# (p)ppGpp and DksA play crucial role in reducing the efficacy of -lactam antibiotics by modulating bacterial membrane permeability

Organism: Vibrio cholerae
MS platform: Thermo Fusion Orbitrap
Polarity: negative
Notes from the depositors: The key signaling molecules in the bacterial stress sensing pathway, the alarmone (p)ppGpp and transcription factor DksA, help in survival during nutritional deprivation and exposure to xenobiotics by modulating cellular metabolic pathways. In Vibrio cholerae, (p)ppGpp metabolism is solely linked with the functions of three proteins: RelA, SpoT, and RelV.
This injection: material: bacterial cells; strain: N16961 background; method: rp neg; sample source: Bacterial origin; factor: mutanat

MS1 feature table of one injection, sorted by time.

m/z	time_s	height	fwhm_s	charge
312.6295	648	8.5e3	12	-
998.6528	648	7.4e3	9	-
321.2104	648	6.3e3	14	-
299.2596	650	2.3e4	9	-
974.6534	650	1.3e4	21	1
218.9883	650	1.1e4	11	-
497.0240	650	6.0e3	14	-
687.0075	650	5.7e3	30	-
699.4977	650	5.4e3	7	-
274.9926	650	5.2e3	16	-
674.4760	652	1.8e4	18	1
365.0041	652	1.0e4	96	-
421.0114	652	6.1e3	20	-
265.0106	652	5.7e3	14	-
141.0167	652	5.2e3	9	-
214.9938	652	5.2e3	20	-
752.4917	654	6.5e3	28	-
822.4518	654	6.5e3	14	-
389.2101	655	1.1e4	30	-
341.2698	655	9.9e3	11	-
464.9982	655	8.7e3	78	-
382.9948	655	8.3e3	69	-
584.9983	655	7.5e3	60	-
439.0012	655	7.0e3	44	-
622.9951	655	6.8e3	12	-
545.0421	655	6.7e3	18	-
431.0150	655	6.5e3	11	-
577.0310	655	6.3e3	34	-
290.9875	655	5.9e3	27	-
581.5266	655	5.8e3	21	-
631.0026	655	5.8e3	16	-
583.0019	655	5.5e3	16	-
127.0147	655	5.4e3	9	-
625.0115	655	5.3e3	12	-
286.9923	655	4.3e3	16	-
606.4143	657	1.7e4	9	-
309.2439	657	1.5e4	7	-
598.5168	657	9.9e3	25	-
633.0360	657	8.1e3	57	-
749.4733	657	8.0e3	12	-
269.0020	657	7.3e3	64	-
413.0051	657	7.0e3	23	-
426.9824	657	6.8e3	25	-
655.0013	657	5.8e3	16	-
800.4576	657	5.4e3	18	-
195.0049	657	5.3e3	18	-
185.0819	657	5.2e3	20	-
663.0091	657	5.0e3	14	-
629.0244	657	4.5e3	16	-
725.4725	659	1.8e4	21	1
484.2764	659	1.6e4	11	-
452.2786	659	1.4e4	23	-
336.9933	659	1.2e4	112	-
218.9880	659	1.1e4	12	-
302.9874	659	7.8e3	90	-
143.0712	659	7.3e3	46	-
342.9999	659	6.7e3	35	-
516.9931	659	5.1e3	20	-
331.0220	659	4.7e3	14	-
695.0327	659	4.5e3	12	-
700.4924	661	8.6e3	21	-
762.4026	661	7.6e3	14	-
683.0328	661	7.1e3	35	-
579.0274	661	5.9e3	12	-
529.0111	661	5.6e3	20	-
431.0324	661	5.4e3	14	-
337.1843	663	2.3e4	30	-
529.3056	663	9.5e3	7	-
369.3009	663	9.4e3	14	-
399.0262	663	6.8e3	11	-
367.0035	663	6.5e3	18	-
260.9969	663	5.6e3	12	-
519.0079	663	5.0e3	12	-
988.6694	664	2.1e4	14	1
437.2830	664	7.0e3	20	-
470.9888	664	6.9e3	50	-
326.7451	666	7.5e3	12	-
488.9981	666	5.9e3	11	-
326.7508	668	2.1e4	9	-
323.6294	668	2.1e4	9	-
325.2385	668	1.4e4	12	-
323.6351	668	8.2e3	12	-
144.0664	668	5.9e3	50	-
338.1881	668	5.7e3	11	-
325.1114	670	2.1e4	14	-
798.4522	670	1.9e4	27	-
505.3454	670	9.0e3	11	-
208.9843	670	8.1e3	87	-
148.9187	670	7.6e3	30	-
360.9910	670	6.2e3	18	-
461.1592	671	2.2e4	16	-
799.4542	671	1.6e4	41	-
505.3326	671	1.1e4	14	-
383.1428	671	1.0e4	12	-
410.1621	671	1.0e4	12	-
238.9949	671	8.7e3	101	-
678.4722	673	2.2e4	7	-
337.2754	673	1.6e4	9	-
305.0232	673	1.5e4	117	-
855.4623	673	1.4e4	12	-
478.2942	673	9.7e3	20	-
344.9792	673	7.6e3	108	-
153.8685	673	6.7e3	12	-
235.0000	673	6.5e3	62	-
314.9882	673	6.2e3	59	-
391.2887	673	5.9e3	9	-
454.9944	673	5.9e3	32	-
569.0039	673	5.6e3	18	-
900.5027	673	5.5e3	12	-
403.0209	673	5.2e3	12	-
813.4903	675	1.7e4	20	1
742.5399	675	1.1e4	16	-
733.5032	675	1.1e4	28	-
253.1447	675	9.7e3	112	-
822.4520	675	9.1e3	7	-
432.9919	675	8.8e3	78	-
411.0074	675	7.4e3	30	-
331.0023	675	6.6e3	62	-
205.0294	675	6.5e3	60	-
248.9220	675	6.2e3	16	-
466.9961	675	5.9e3	62	-
349.0126	675	5.6e3	21	-
183.0074	675	5.0e3	27	-
129.9362	677	2.1e4	57	-
248.9606	677	1.9e4	16	-
128.9496	677	1.8e4	78	-
759.5187	677	1.4e4	83	1
118.9267	677	1.2e4	91	-
256.9856	677	1.0e4	112	-
673.4832	677	1.0e4	25	-
91.0133	677	9.8e3	83	-
333.0183	677	9.5e3	66	-
743.4874	677	9.3e3	44	-
316.9479	677	8.6e3	9	-
605.0046	677	8.3e3	44	-
317.0232	677	8.2e3	55	-
334.9937	677	7.9e3	62	-
246.9812	677	7.7e3	48	-
479.0140	677	7.6e3	50	-
103.0035	677	7.0e3	80	-
565.0113	677	7.0e3	59	-
535.0012	677	6.7e3	59	-
375.0069	677	6.0e3	14	-
463.0019	677	5.7e3	53	-
310.9968	677	5.5e3	25	-
525.0174	677	5.2e3	12	-
234.9837	677	5.0e3	16	-
223.0200	679	1.9e4	117	-
702.4332	679	1.9e4	9	-
435.2107	679	1.8e4	9	-
337.0294	679	1.5e4	112	-
94.9948	679	1.3e4	76	-
283.0013	679	1.2e4	60	-
141.0556	679	1.1e4	119	-
850.4831	679	1.1e4	11	-
800.4575	679	9.0e3	9	-
233.0044	679	8.9e3	76	-
319.0387	679	8.2e3	60	-
394.9946	679	8.0e3	34	-
723.4989	679	7.6e3	34	-
388.9856	679	7.2e3	83	-
374.9897	679	7.0e3	11	-
194.9243	679	6.8e3	69	-
613.0123	679	6.6e3	50	-
685.4818	679	6.1e3	12	-
347.0136	679	6.0e3	35	-
231.0061	679	6.0e3	18	-
257.0019	679	5.7e3	21	-
224.9991	679	5.7e3	23	-
173.9261	680	1.8e4	80	-
191.0137	680	1.3e4	112	-
383.0150	680	1.0e4	71	-
289.0081	680	9.4e3	67	-
318.9825	680	9.2e3	96	-
651.0264	680	8.1e3	55	-
617.4190	680	7.7e3	27	-
655.0014	680	7.0e3	27	-
599.0140	680	6.7e3	64	-
511.0014	680	6.4e3	30	-
547.0209	680	6.2e3	59	-
730.5031	680	5.8e3	28	-
871.4750	680	5.7e3	12	-
521.0050	680	5.6e3	32	-
409.0109	680	5.5e3	16	-
393.0169	680	4.5e3	20	-
353.2157	682	1.7e4	37	-
659.4664	682	1.1e4	64	-
306.9987	682	1.0e4	67	-
451.0386	682	1.0e4	67	-
447.0075	682	8.8e3	71	-
204.9930	682	8.7e3	92	-
287.0126	682	7.8e3	89	-
361.0102	682	7.7e3	75	-
397.0104	682	7.6e3	55	-
481.0124	682	7.3e3	83	-
583.0019	682	6.7e3	25	-
631.0202	682	6.6e3	18	-
356.9986	682	6.5e3	34	-
396.9914	682	6.4e3	14	-
265.0107	682	6.3e3	30	-
